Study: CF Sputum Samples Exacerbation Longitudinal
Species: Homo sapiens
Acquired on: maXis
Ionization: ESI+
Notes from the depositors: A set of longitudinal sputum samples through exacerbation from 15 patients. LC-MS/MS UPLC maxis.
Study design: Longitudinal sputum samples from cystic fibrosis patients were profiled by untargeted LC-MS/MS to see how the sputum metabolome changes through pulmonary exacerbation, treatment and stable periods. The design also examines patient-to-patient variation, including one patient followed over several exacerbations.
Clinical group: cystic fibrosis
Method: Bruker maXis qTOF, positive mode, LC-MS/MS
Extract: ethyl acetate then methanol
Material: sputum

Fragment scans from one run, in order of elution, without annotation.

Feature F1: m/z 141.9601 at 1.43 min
140.0446 | 42
133.9765 | 50
131.0031 | 46
128.0518 | 36
126.0508 | 57
124.9739 | 56
118.9413 | 35
118.0595 | 38
117.0586 | 100
116.0656 | 42
115.0538 | 39
101.9476 | 40
91.0506 | 36
89.0382 | 58

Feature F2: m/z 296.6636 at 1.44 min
278.9084 | 33
254.9311 | 22
253.1224 | 37
233.9424 | 18
231.1145 | 30
190.9333 | 28
187.0933 | 18
179.9689 | 20
173.1322 | 26
166.0883 | 100
129.1028 | 47
122.0280 | 26
121.0823 | 23
120.0822 | 62

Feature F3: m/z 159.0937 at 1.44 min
157.0802 | 46
156.9663 | 45
152.9662 | 49
142.9863 | 44
133.9802 | 51
132.0851 | 69
130.0670 | 54
125.9794 | 42
118.0630 | 69
117.0588 | 70
115.9691 | 42
115.0616 | 100
110.9789 | 42
105.0697 | 46

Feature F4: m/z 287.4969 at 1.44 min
280.9436 | 72
279.0652 | 100
261.0579 | 54
257.1508 | 43
244.9170 | 86
234.0885 | 42
228.0352 | 43
226.0919 | 46
222.9102 | 66
218.1196 | 43
185.0964 | 65
182.0843 | 49
127.0830 | 57
126.0531 | 46

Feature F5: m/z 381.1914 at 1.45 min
331.2243 | 58
316.8512 | 33
313.2106 | 44
297.1506 | 56
276.0372 | 34
253.1453 | 32
249.0748 | 33
188.0704 | 59
180.8912 | 33
173.1282 | 100
143.0898 | 34
132.1037 | 52
116.0763 | 33
102.0581 | 40

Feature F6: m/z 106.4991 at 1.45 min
97.9899 | 100

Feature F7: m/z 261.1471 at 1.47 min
236.9521 | 100
230.9283 | 41
218.9366 | 80
192.9627 | 39
186.8986 | 35
168.9326 | 34
163.9619 | 41
162.9111 | 32
152.9554 | 53
130.0543 | 37
126.8677 | 32
124.9740 | 34
106.9612 | 33
97.9596 | 34

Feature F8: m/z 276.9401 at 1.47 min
240.1533 | 48
234.9621 | 52
214.9450 | 46
212.9219 | 49
206.0693 | 85
198.9618 | 59
194.0479 | 52
191.9467 | 49
183.9258 | 48
167.9212 | 52
162.9415 | 60
144.0890 | 48
134.9430 | 100
119.0477 | 62

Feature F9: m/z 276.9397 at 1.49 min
240.9390 | 58
216.9420 | 56
188.0622 | 53
179.0063 | 56
168.9999 | 50
152.9542 | 77
136.0802 | 58
134.9436 | 100
119.0520 | 75
116.9334 | 73
116.0720 | 53
112.0318 | 50
112.0023 | 57
111.0921 | 55

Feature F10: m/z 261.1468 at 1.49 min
254.9610 | 100
245.0572 | 33
236.9512 | 82
200.9296 | 89
198.1176 | 31
159.9576 | 34
142.0632 | 34
139.9905 | 32
134.9874 | 32
133.9803 | 47
124.9765 | 65
107.0496 | 32
106.9642 | 33
97.9567 | 35

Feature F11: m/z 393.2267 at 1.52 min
335.8733 | 34
309.1866 | 100
277.1990 | 52
276.9439 | 30
260.8051 | 32
244.9326 | 30
241.0763 | 39
233.9028 | 30
232.1954 | 42
230.1376 | 44
195.9182 | 43
185.0979 | 41
164.1117 | 93
149.0205 | 46

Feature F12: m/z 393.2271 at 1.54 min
368.9078 | 22
329.8498 | 29
311.1979 | 28
309.1810 | 27
264.0193 | 23
254.9470 | 23
254.8676 | 21
230.1395 | 46
198.9467 | 21
191.9412 | 23
164.1165 | 23
149.0253 | 100
129.1044 | 22
118.0855 | 30

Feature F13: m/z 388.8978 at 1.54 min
355.1909 | 83
328.9022 | 39
324.8722 | 43
312.9150 | 100
301.3277 | 39
299.9130 | 40
297.0591 | 40
294.9053 | 51
293.8799 | 42
293.6900 | 40
293.0764 | 40
290.8728 | 40
215.9496 | 60
125.0474 | 40

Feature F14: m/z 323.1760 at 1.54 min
302.0467 | 32
299.9135 | 41
291.0323 | 26
290.9012 | 36
271.8965 | 25
267.0841 | 25
251.0313 | 25
233.1212 | 25
215.9061 | 24
212.9277 | 33
195.0361 | 24
184.1175 | 25
166.0862 | 36
113.0718 | 100

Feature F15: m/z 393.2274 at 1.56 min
379.0799 | 35
316.9008 | 36
309.1838 | 39
269.9082 | 42
259.9188 | 35
231.0656 | 34
230.1397 | 100
214.0764 | 34
212.1261 | 57
210.1143 | 48
164.1070 | 87
149.0255 | 34
143.1184 | 33
136.0764 | 61

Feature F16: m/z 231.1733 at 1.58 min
212.9207 | 56
204.9445 | 57
194.9132 | 51
191.9164 | 34
183.9150 | 35
178.9318 | 73
170.9667 | 32
168.9278 | 47
158.9284 | 49
152.9527 | 32
134.9412 | 57
130.0890 | 36
116.9688 | 32
116.0712 | 100

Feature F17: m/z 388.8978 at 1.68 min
371.8916 | 40
368.8835 | 48
359.8738 | 62
354.8820 | 100
339.4048 | 38
330.9294 | 39
325.9061 | 47
320.8839 | 45
312.9182 | 45
307.1722 | 80
276.8888 | 63
230.1468 | 54
229.1606 | 43
97.0779 | 37

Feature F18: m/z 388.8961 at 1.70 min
388.8957 | 64
334.8468 | 47
329.8774 | 46
323.2063 | 51
317.8723 | 48
312.9172 | 56
290.9543 | 46
276.8936 | 69
262.0504 | 50
253.7124 | 47
230.1452 | 86
197.9318 | 66
149.0250 | 100
132.0988 | 68

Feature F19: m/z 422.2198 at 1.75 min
379.9445 | 61
322.0016 | 59
321.1558 | 100
313.8895 | 59
311.8899 | 60
300.9030 | 60
274.9900 | 63
262.0407 | 57
256.0859 | 91
243.1605 | 58
230.1015 | 63
217.0393 | 58
196.1467 | 60
110.0729 | 95

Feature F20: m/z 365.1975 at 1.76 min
311.9110 | 60
290.9015 | 61
285.8777 | 67
284.8590 | 64
269.9208 | 67
248.0510 | 61
233.9120 | 74
230.1378 | 61
228.0689 | 60
208.0625 | 61
174.1221 | 59
155.9184 | 62
146.0634 | 83
132.1022 | 100

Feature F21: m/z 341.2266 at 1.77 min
338.8999 | 30
319.7256 | 23
299.9041 | 25
294.9308 | 24
293.9049 | 24
291.9022 | 22
284.1574 | 22
280.9482 | 30
277.1758 | 22
276.1815 | 24
256.1241 | 21
241.0393 | 22
220.0992 | 21
110.0736 | 100

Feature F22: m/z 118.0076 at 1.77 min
97.9909 | 100

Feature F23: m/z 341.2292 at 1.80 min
305.8657 | 48
300.9064 | 100
299.9026 | 85
283.9239 | 50
280.9193 | 41
277.0996 | 40
267.0938 | 44
266.8922 | 39
255.8726 | 39
254.1945 | 48
229.1546 | 45
185.0926 | 38
165.1388 | 54
110.0726 | 81

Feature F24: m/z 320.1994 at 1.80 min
317.2177 | 46
307.8995 | 42
290.9140 | 100
286.9098 | 42
278.9480 | 42
268.9021 | 46
239.9406 | 42
233.9089 | 40
232.1347 | 39
227.1465 | 42
211.1050 | 40
162.9492 | 40
157.1010 | 40
141.0663 | 49

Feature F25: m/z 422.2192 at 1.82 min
341.8857 | 59
334.8408 | 59
330.3837 | 52
318.1598 | 57
308.8606 | 54
300.9202 | 52
299.9061 | 68
294.8337 | 53
243.1373 | 69
230.1476 | 57
213.0788 | 56
128.1102 | 100
126.0576 | 71
110.0729 | 90

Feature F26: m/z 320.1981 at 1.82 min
304.9174 | 48
296.9232 | 37
294.9328 | 43
269.9248 | 40
268.9053 | 39
263.8810 | 37
260.9208 | 39
244.1712 | 100
239.9325 | 60
229.1576 | 40
212.9190 | 54
207.0303 | 38
195.1196 | 39
136.0810 | 56

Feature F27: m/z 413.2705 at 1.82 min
388.9114 | 43
370.8872 | 100
352.8736 | 44
350.8924 | 33
338.9152 | 43
334.8678 | 39
324.3235 | 36
310.9171 | 42
291.8852 | 35
287.8867 | 33
284.1239 | 33
273.8592 | 34
187.1027 | 47
140.1106 | 34

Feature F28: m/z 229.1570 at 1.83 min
194.9066 | 72
191.9412 | 55
182.9481 | 52
178.9584 | 48
177.0308 | 51
176.9797 | 85
173.9383 | 47
159.0527 | 47
140.9584 | 78
116.9313 | 98
116.0706 | 64
102.9588 | 56
100.9333 | 100
93.0555 | 55

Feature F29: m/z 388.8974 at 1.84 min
368.9117 | 33
352.8783 | 44
320.8955 | 34
312.9593 | 36
312.9166 | 43
304.3651 | 39
298.9026 | 36
290.9034 | 34
250.9431 | 34
247.0896 | 39
243.1325 | 42
230.1427 | 42
205.1105 | 41
149.0262 | 100

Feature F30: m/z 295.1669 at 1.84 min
278.9251 | 79
269.9217 | 62
267.1394 | 57
243.9059 | 56
232.9278 | 100
230.9402 | 77
222.0552 | 57
220.1140 | 66
217.0598 | 54
206.9501 | 55
179.1289 | 65
166.9853 | 58
155.0820 | 54
139.9057 | 55

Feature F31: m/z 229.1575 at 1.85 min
212.9189 | 100
196.9233 | 47
177.9137 | 48
168.9559 | 37
164.9726 | 37
152.9234 | 39
143.9457 | 41
124.0799 | 39
118.9673 | 36
118.0833 | 40
116.0735 | 99
110.0703 | 44
100.9313 | 42
96.0472 | 36

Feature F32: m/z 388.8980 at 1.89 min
352.8708 | 61
347.8802 | 60
321.8838 | 63
319.1083 | 60
312.9156 | 62
297.3405 | 60
294.9027 | 83
256.8955 | 72
212.1365 | 59
150.0347 | 66
149.0310 | 100
143.1184 | 58
110.0708 | 59
102.0563 | 58

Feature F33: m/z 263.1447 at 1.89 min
239.9436 | 60
237.9532 | 60
236.9473 | 100
233.8967 | 72
231.9346 | 71
216.9458 | 93
186.9857 | 65
142.9898 | 59
134.9805 | 57
132.9190 | 63
128.9543 | 64
124.0856 | 62
121.0845 | 59
116.9313 | 87

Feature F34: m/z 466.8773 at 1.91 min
426.8316 | 35
417.8704 | 27
414.7032 | 27
395.1294 | 29
389.8990 | 25
388.8985 | 57
379.9290 | 29
379.3823 | 25
370.8845 | 100
361.9193 | 25
360.3750 | 30
356.8862 | 29
352.8760 | 40
330.8795 | 25

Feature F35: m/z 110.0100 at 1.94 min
97.9367 | 100
79.1039 | 12

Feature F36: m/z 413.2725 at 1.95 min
370.8872 | 60
370.8748 | 100
369.8849 | 70
352.8781 | 66
350.8777 | 55
309.9423 | 56
305.8704 | 57
297.8623 | 56
273.8559 | 52
271.0767 | 56
247.0615 | 55
201.0689 | 54
187.1245 | 56
134.9481 | 56

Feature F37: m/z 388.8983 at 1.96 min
371.8993 | 26
370.8852 | 36
354.8850 | 26
351.0824 | 27
319.8482 | 27
314.8917 | 27
290.9067 | 30
276.8876 | 31
242.0879 | 27
199.0506 | 28
167.0890 | 27
152.9505 | 29
149.0289 | 100
132.1026 | 26

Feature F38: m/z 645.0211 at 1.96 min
510.8017 | 69
508.4564 | 100
507.5369 | 73
500.8070 | 59
452.8741 | 74
410.1885 | 72
404.0966 | 60
401.1296 | 60
391.0298 | 59
373.1323 | 70
366.1379 | 72
322.9022 | 59
247.1397 | 62
215.1406 | 64

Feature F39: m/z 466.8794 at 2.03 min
389.3590 | 37
370.8850 | 100
368.8927 | 50
368.8620 | 37
352.8730 | 53
332.1279 | 41
329.9037 | 37
328.4079 | 36
312.8502 | 38
300.8132 | 38
278.0380 | 35
276.9174 | 35
230.0079 | 41
197.1291 | 39

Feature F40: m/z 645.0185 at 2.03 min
645.0182 | 100
642.4888 | 32
600.7546 | 32
538.2799 | 33
528.7889 | 40
528.4761 | 48
522.1995 | 38
512.3096 | 36
493.5561 | 48
479.5133 | 52
454.3576 | 42
442.2641 | 32
378.1467 | 54
115.0387 | 32

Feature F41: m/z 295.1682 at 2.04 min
278.9069 | 53
270.9195 | 55
246.1083 | 57
242.9046 | 100
237.9194 | 55
196.9087 | 55
174.8977 | 62
152.9530 | 75
136.0890 | 57
136.0739 | 94
134.9407 | 78
120.0798 | 82
103.0618 | 55
98.9794 | 54

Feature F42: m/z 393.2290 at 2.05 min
356.8932 | 42
354.8951 | 51
309.1889 | 86
290.9000 | 45
276.8903 | 81
272.9214 | 52
262.1342 | 41
242.1120 | 62
230.1408 | 44
216.1252 | 82
182.1198 | 53
166.0904 | 44
150.0914 | 100
143.0603 | 41

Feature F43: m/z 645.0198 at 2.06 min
557.0864 | 74
534.8317 | 64
532.0599 | 100
501.5689 | 91
495.7426 | 63
492.1466 | 68
474.3283 | 82
469.8139 | 64
438.8263 | 63
413.9578 | 63
407.7937 | 63
335.1213 | 82
281.1494 | 63
138.0616 | 86

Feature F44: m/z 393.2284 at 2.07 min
354.8842 | 39
309.1802 | 32
307.1805 | 37
294.9034 | 39
243.0612 | 27
240.0731 | 27
230.1391 | 100
212.1314 | 37
210.1125 | 41
198.1154 | 33
195.0790 | 35
167.0918 | 28
150.0938 | 94
149.0253 | 38

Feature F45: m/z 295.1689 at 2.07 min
278.9104 | 100
270.9096 | 38
262.9662 | 33
251.9340 | 36
250.9318 | 39
215.8768 | 32
181.9259 | 32
166.0582 | 38
146.9194 | 31
143.9839 | 32
136.0776 | 44
134.9446 | 49
123.0480 | 33
84.0812 | 31

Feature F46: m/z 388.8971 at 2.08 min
354.8902 | 53
330.8931 | 41
327.8797 | 55
312.9171 | 57
308.3746 | 44
306.9085 | 42
285.0237 | 70
243.1450 | 39
242.1096 | 66
231.0989 | 48
230.1414 | 100
167.0876 | 72
160.1188 | 39
149.0246 | 56

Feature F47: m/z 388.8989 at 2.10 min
320.9526 | 51
316.8639 | 61
292.9128 | 65
250.1461 | 57
242.0569 | 49
230.1392 | 100
216.8986 | 55
211.1195 | 53
197.1347 | 61
185.0531 | 47
164.1054 | 49
149.0285 | 85
123.0922 | 51
102.0531 | 70

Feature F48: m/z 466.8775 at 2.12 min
409.9467 | 58
404.1767 | 62
400.8506 | 53
388.8918 | 91
382.8635 | 60
374.0901 | 64
370.8810 | 94
368.8761 | 78
334.8669 | 100
274.9009 | 62
263.0565 | 54
231.0958 | 53
196.0269 | 58
159.0779 | 56

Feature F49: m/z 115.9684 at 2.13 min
98.0963 | 100

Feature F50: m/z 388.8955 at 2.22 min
373.1991 | 49
355.1907 | 100
342.9154 | 49
312.9171 | 71
307.1625 | 61
274.8745 | 46
262.9855 | 58
241.0867 | 56
231.1008 | 98
226.1129 | 62
196.0910 | 45
167.0839 | 66
149.0260 | 70
132.1030 | 66

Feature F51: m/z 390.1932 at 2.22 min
367.3690 | 47
352.8759 | 52
328.8775 | 44
314.8894 | 47
308.1790 | 50
276.8984 | 49
258.8822 | 75
234.9968 | 44
231.1432 | 45
230.1451 | 66
195.0768 | 100
171.0032 | 44
149.0251 | 69
128.0744 | 48

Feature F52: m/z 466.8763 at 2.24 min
417.8542 | 40
388.8958 | 85
387.3510 | 39
370.8859 | 77
352.8806 | 37
350.8861 | 100
334.8666 | 39
329.8955 | 55
316.8554 | 43
311.8759 | 38
251.0187 | 39
247.0896 | 42
187.1490 | 38
129.1057 | 39

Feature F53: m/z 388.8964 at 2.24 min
370.8878 | 48
333.8583 | 54
329.2993 | 40
324.9044 | 41
300.7511 | 40
299.9010 | 63
270.9260 | 59
243.1387 | 70
230.1415 | 100
222.1294 | 49
222.0108 | 42
212.1246 | 43
149.0241 | 59
129.0684 | 60

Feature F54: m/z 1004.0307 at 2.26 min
946.0226 | 11
944.9856 | 16
944.1284 | 12
944.0012 | 100
934.9067 | 11
880.1152 | 9
857.1580 | 10
837.6345 | 10
762.6469 | 14
681.4151 | 14
612.9720 | 13
385.2543 | 14
287.1107 | 11
134.9967 | 13

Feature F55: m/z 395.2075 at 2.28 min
357.2117 | 49
340.9943 | 37
314.9102 | 47
309.1836 | 51
308.8921 | 39
295.1037 | 36
294.9012 | 37
275.1568 | 49
272.8918 | 38
233.1544 | 51
231.1685 | 36
210.1143 | 55
203.0707 | 100
116.0712 | 35

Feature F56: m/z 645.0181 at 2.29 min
645.0237 | 100
535.1125 | 46
522.8045 | 49
511.3461 | 52
501.0922 | 41
494.7550 | 42
484.7660 | 42
483.8594 | 52
478.2590 | 45
472.1549 | 59
456.7576 | 41
438.9514 | 45
332.8953 | 44
155.0845 | 37

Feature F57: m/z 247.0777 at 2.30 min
236.9473 | 37
230.9310 | 58
212.9280 | 100
204.9224 | 41
200.9510 | 40
179.9876 | 36
168.0724 | 43
157.0437 | 36
128.0586 | 37
120.9465 | 39
111.0743 | 40
99.0269 | 39
98.0601 | 96
94.0604 | 37

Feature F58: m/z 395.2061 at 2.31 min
296.0686 | 45
277.0036 | 45
264.0614 | 49
260.9112 | 47
258.1370 | 47
249.8440 | 51
239.9529 | 50
233.1589 | 51
216.1242 | 100
210.9344 | 49
158.0454 | 45
130.1063 | 55
128.1059 | 75
116.0709 | 45

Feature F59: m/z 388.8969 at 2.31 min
385.0278 | 47
355.1912 | 100
352.8771 | 49
346.3551 | 39
337.1756 | 48
307.1729 | 92
294.9110 | 50
263.1050 | 39
261.9183 | 36
255.1060 | 39
248.1491 | 45
230.1409 | 62
197.9431 | 44
149.0251 | 37

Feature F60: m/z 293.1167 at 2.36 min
289.9096 | 24
269.9266 | 44
231.9437 | 27
230.9284 | 41
217.0715 | 27
206.8900 | 25
199.8854 | 23
195.9177 | 24
190.1175 | 24
176.9063 | 26
165.0580 | 29
136.0789 | 100
134.9399 | 32
120.0826 | 62

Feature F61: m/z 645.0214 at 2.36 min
645.0300 | 100
610.7371 | 73
591.0625 | 67
577.4633 | 72
563.4600 | 80
544.4339 | 100
534.2841 | 77
529.1397 | 77
526.7847 | 66
526.5015 | 72
520.5635 | 82
496.9975 | 82
434.2481 | 68
434.1652 | 77

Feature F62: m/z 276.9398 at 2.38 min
241.9393 | 33
239.9393 | 54
234.9537 | 39
213.9204 | 51
198.9588 | 68
195.9147 | 56
195.1057 | 35
188.0868 | 33
180.9501 | 46
166.0479 | 35
160.9908 | 52
152.9560 | 57
136.0369 | 34
134.9412 | 100

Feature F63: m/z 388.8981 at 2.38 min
325.8630 | 45
309.9073 | 53
300.9013 | 70
293.8606 | 45
290.9118 | 69
281.8941 | 46
260.9189 | 49
233.8968 | 39
230.1433 | 100
224.0497 | 38
196.0520 | 44
191.9494 | 38
149.0246 | 90
127.0449 | 39

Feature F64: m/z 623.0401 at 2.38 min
623.0430 | 100
558.8445 | 21
541.0217 | 18
540.0093 | 57
530.3948 | 18
508.0123 | 18
477.9990 | 22
456.0051 | 18
436.8731 | 18
415.9565 | 23
413.2754 | 17
393.9751 | 21
355.1625 | 18
322.1517 | 22

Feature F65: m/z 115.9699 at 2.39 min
113.9696 | 81
106.9693 | 100

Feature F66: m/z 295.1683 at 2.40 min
279.9361 | 28
259.0500 | 25
239.9375 | 26
224.0348 | 25
199.0338 | 25
184.0662 | 27
180.0757 | 29
165.0500 | 28
140.9221 | 29
136.0742 | 100
123.1231 | 30
123.0452 | 49
120.0828 | 43
103.0622 | 30

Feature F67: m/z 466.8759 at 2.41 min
392.9330 | 31
390.8527 | 33
383.4011 | 31
371.9108 | 33
370.8861 | 100
359.2587 | 40
352.8805 | 38
344.3136 | 35
334.8620 | 32
316.8452 | 32
315.0224 | 29
312.9594 | 32
292.9810 | 34
287.8665 | 31

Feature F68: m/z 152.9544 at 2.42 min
152.9535 | 75
136.9554 | 24
136.1102 | 28
135.9467 | 36
134.9433 | 75
132.9029 | 23
118.9196 | 31
117.9277 | 23
116.9330 | 100
105.0065 | 22
104.9494 | 28
104.9107 | 31
92.9039 | 19

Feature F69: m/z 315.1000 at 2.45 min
298.9109 | 66
296.9141 | 95
294.9216 | 57
278.9159 | 93
277.9086 | 58
276.9075 | 100
265.0876 | 65
263.9304 | 71
263.1792 | 60
261.8989 | 64
258.9539 | 59
255.8885 | 74
189.9007 | 58
150.0673 | 74

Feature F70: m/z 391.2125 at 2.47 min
355.1906 | 26
330.9301 | 26
312.9146 | 31
310.9347 | 24
309.1926 | 57
294.9008 | 35
258.8819 | 25
230.1406 | 100
216.1247 | 35
212.9235 | 26
212.1298 | 26
199.1208 | 27
180.1024 | 27
149.0201 | 30

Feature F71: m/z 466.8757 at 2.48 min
430.0200 | 46
386.8988 | 69
370.8855 | 100
368.8930 | 46
361.6619 | 43
353.8773 | 70
352.8673 | 47
350.8736 | 44
342.8822 | 59
339.1006 | 42
334.8693 | 54
330.8867 | 42
310.2718 | 54
305.0843 | 42

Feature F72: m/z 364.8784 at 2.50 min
317.1135 | 30
315.7292 | 35
315.2118 | 43
300.8865 | 54
284.0971 | 32
261.1202 | 46
244.1697 | 93
238.1282 | 41
227.1054 | 46
199.1091 | 54
173.0890 | 44
157.1110 | 32
130.0872 | 44
129.1025 | 100

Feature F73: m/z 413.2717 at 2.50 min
357.9020 | 51
352.8823 | 100
335.8650 | 50
333.1387 | 48
332.8626 | 44
316.8513 | 48
310.9203 | 59
274.0470 | 54
270.0750 | 48
268.1455 | 53
267.0776 | 44
235.0457 | 48
216.0553 | 47
129.1039 | 51

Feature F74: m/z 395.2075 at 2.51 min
310.1876 | 71
272.9773 | 49
233.1522 | 69
216.1261 | 92
198.1162 | 68
187.1480 | 63
174.1090 | 50
152.0706 | 57
150.0925 | 75
142.0893 | 60
132.1037 | 100
129.0998 | 72
116.0709 | 83
98.0589 | 60

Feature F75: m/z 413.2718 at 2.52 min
388.9014 | 53
372.3831 | 36
370.8947 | 100
352.8701 | 90
346.3995 | 35
333.9092 | 35
332.1006 | 31
321.9338 | 32
267.2728 | 31
256.0828 | 38
242.1003 | 33
214.0852 | 33
187.1084 | 72
129.1035 | 47

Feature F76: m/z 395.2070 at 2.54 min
263.1886 | 46
256.0859 | 44
233.1575 | 51
215.1375 | 62
200.0955 | 48
187.1123 | 100
182.0789 | 61
150.0907 | 42
136.0741 | 41
132.1049 | 49
120.0792 | 53
116.0706 | 64
110.0165 | 39
98.0595 | 47

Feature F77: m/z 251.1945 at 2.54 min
238.1212 | 55
234.9477 | 100
232.9329 | 78
221.9248 | 97
200.9437 | 92
198.9195 | 49
194.9139 | 57
192.9461 | 54
185.0883 | 50
182.9377 | 71
177.1076 | 62
147.1153 | 94
129.1023 | 51
110.0729 | 89

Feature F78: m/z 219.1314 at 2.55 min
207.1269 | 35
201.1084 | 28
191.9384 | 26
185.9584 | 26
177.0361 | 29
174.9819 | 29
169.9482 | 31
166.0582 | 27
144.1034 | 30
144.0269 | 29
139.9976 | 30
134.9430 | 41
112.0929 | 26
110.0721 | 100

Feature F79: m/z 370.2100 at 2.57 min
308.2314 | 22
308.0742 | 25
299.9037 | 31
298.1234 | 22
267.0906 | 22
248.0917 | 22
244.1685 | 55
226.1557 | 58
169.1034 | 34
147.1149 | 24
130.0505 | 52
129.1029 | 100
124.0435 | 33
120.0834 | 35

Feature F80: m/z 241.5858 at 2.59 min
239.0931 | 64
223.1195 | 69
203.9151 | 71
201.9504 | 64
196.0771 | 58
162.1182 | 58
157.0611 | 58
140.0023 | 87
137.0765 | 88
129.1023 | 58
128.0091 | 60
120.0869 | 100
110.0710 | 97
90.9519 | 60

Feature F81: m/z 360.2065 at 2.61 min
341.1487 | 47
318.1314 | 48
315.1772 | 49
302.8896 | 67
299.9138 | 48
270.1228 | 47
256.1418 | 53
244.1680 | 85
233.1425 | 45
229.1613 | 69
213.0880 | 83
185.0923 | 100
180.1213 | 47
129.1031 | 86

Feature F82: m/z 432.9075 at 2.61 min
402.7057 | 31
371.1551 | 41
314.9114 | 34
302.1389 | 43
265.1255 | 100
233.1546 | 39
215.1442 | 39
203.1041 | 36
173.1346 | 33
173.0962 | 46
171.1139 | 40
169.1008 | 41
166.0542 | 60
136.0602 | 36

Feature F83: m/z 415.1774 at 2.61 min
235.1118 | 41
226.1587 | 50
187.0782 | 45
167.0874 | 70
166.0864 | 100
159.0804 | 43
156.0757 | 70
155.0848 | 45
141.1033 | 42
129.1025 | 52
120.0832 | 69
111.0460 | 43
110.0722 | 58
102.0565 | 69

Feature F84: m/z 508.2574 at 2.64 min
427.8931 | 38
405.6825 | 32
382.6727 | 34
377.1595 | 66
369.9904 | 33
363.1721 | 33
360.1388 | 39
347.1482 | 36
338.1923 | 34
301.1827 | 50
226.1504 | 42
223.1661 | 39
133.0636 | 32
110.0726 | 100

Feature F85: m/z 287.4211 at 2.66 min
254.1691 | 60
240.1340 | 28
217.1331 | 31
204.1446 | 43
189.0406 | 33
173.1301 | 30
160.0760 | 33
147.1166 | 36
136.0752 | 51
131.0578 | 28
129.1025 | 31
120.0835 | 50
112.0886 | 30
110.0734 | 100

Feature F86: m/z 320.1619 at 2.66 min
314.1425 | 28
268.1259 | 24
223.0974 | 19
213.0848 | 33
195.0898 | 52
180.9523 | 20
178.0623 | 36
167.0929 | 100
155.0804 | 22
132.1007 | 19
130.0599 | 19
129.1028 | 35
110.0733 | 26
108.0631 | 19

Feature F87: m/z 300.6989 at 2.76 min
294.1268 | 31
229.1336 | 38
226.1241 | 39
215.1406 | 38
211.1244 | 93
194.0907 | 29
189.1235 | 32
169.0950 | 35
157.1338 | 100
136.0786 | 69
129.1021 | 64
120.0809 | 36
112.0891 | 30
110.0742 | 54

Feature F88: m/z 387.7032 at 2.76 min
378.1583 | 27
341.2205 | 40
299.1002 | 29
297.1140 | 29
244.1689 | 43
229.1594 | 31
217.1235 | 28
197.1306 | 36
182.0811 | 25
166.0550 | 35
136.0749 | 53
130.0505 | 29
129.1024 | 100
110.0712 | 37

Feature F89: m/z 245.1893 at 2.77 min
239.9406 | 79
191.0626 | 36
179.9689 | 36
167.0110 | 39
158.0128 | 53
136.0561 | 38
135.0533 | 35
133.1049 | 36
129.1031 | 100
124.0080 | 36
107.0702 | 36
104.0664 | 36
103.0543 | 67
102.0955 | 41

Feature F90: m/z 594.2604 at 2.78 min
454.1286 | 35
394.1585 | 40
332.1675 | 65
321.1694 | 55
277.1271 | 37
266.0813 | 35
259.1109 | 42
246.1243 | 37
243.1136 | 100
226.0820 | 42
187.0738 | 46
183.1547 | 36
129.1082 | 42
113.0706 | 35

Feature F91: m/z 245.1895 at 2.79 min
203.9180 | 29
185.0206 | 29
170.0390 | 32
140.0941 | 31
140.0046 | 42
136.0880 | 50
132.1058 | 50
129.1056 | 50
120.0816 | 100
113.0939 | 29
112.0887 | 29
110.0711 | 46
103.0558 | 28
98.0234 | 33
